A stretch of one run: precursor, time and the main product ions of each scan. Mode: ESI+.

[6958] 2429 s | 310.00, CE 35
| m/z | rel. int. |
|---|---|
| 267.66 | 2 |
| 291.93 | 1 |
| 309.73 | 100 |

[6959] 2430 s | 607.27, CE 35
| m/z | rel. int. |
|---|---|
| 395.95 | 1 |
| 607.02 | 100 |

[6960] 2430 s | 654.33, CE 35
| m/z | rel. int. |
|---|---|
| 246.79 | 100 |
| 270.95 | 3 |
| 407.68 | 4 |
| 608.07 | 3 |
| 618.72 | 5 |
| 636.44 | 3 |

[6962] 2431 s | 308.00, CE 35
| m/z | rel. int. |
|---|---|
| 265.67 | 2 |
| 307.73 | 100 |

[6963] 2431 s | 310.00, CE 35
| m/z | rel. int. |
|---|---|
| 241.89 | 1 |
| 252.06 | 1 |
| 267.66 | 2 |
| 268.79 | 1 |
| 281.82 | 1 |
| 291.11 | 1 |
| 291.93 | 1 |
| 292.97 | 1 |
| 309.65 | 100 |

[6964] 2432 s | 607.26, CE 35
| m/z | rel. int. |
|---|---|
| 607.07 | 100 |

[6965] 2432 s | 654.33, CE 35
| m/z | rel. int. |
|---|---|
| 246.81 | 100 |
| 407.65 | 8 |
| 594.32 | 2 |
| 607.97 | 3 |
| 618.54 | 2 |
| 635.52 | 2 |
| 653.95 | 24 |

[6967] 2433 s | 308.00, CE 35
| m/z | rel. int. |
|---|---|
| 265.67 | 2 |
| 307.71 | 100 |

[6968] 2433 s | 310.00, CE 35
| m/z | rel. int. |
|---|---|
| 263.83 | 1 |
| 267.63 | 2 |
| 268.81 | 1 |
| 273.81 | 1 |
| 281.72 | 1 |
| 282.76 | 1 |
| 291.76 | 1 |
| 292.91 | 1 |
| 309.66 | 100 |

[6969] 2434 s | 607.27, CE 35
| m/z | rel. int. |
|---|---|
| 395.95 | 1 |
| 607.02 | 100 |

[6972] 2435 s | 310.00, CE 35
| m/z | rel. int. |
|---|---|
| 263.97 | 1 |
| 267.64 | 2 |
| 268.77 | 1 |
| 274.03 | 1 |
| 281.70 | 1 |
| 291.86 | 1 |
| 292.84 | 1 |
| 309.66 | 100 |

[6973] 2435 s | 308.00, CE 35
| m/z | rel. int. |
|---|---|
| 265.71 | 2 |
| 307.69 | 100 |

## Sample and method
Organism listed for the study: Solanum lycopersicum
MS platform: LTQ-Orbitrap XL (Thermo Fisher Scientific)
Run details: ecotype: Micro-Tom; cultivar: Micro-Tom; organism: Solanum lycopersicum; tissue: fruit; dev stage: stage 3 fruit
Project: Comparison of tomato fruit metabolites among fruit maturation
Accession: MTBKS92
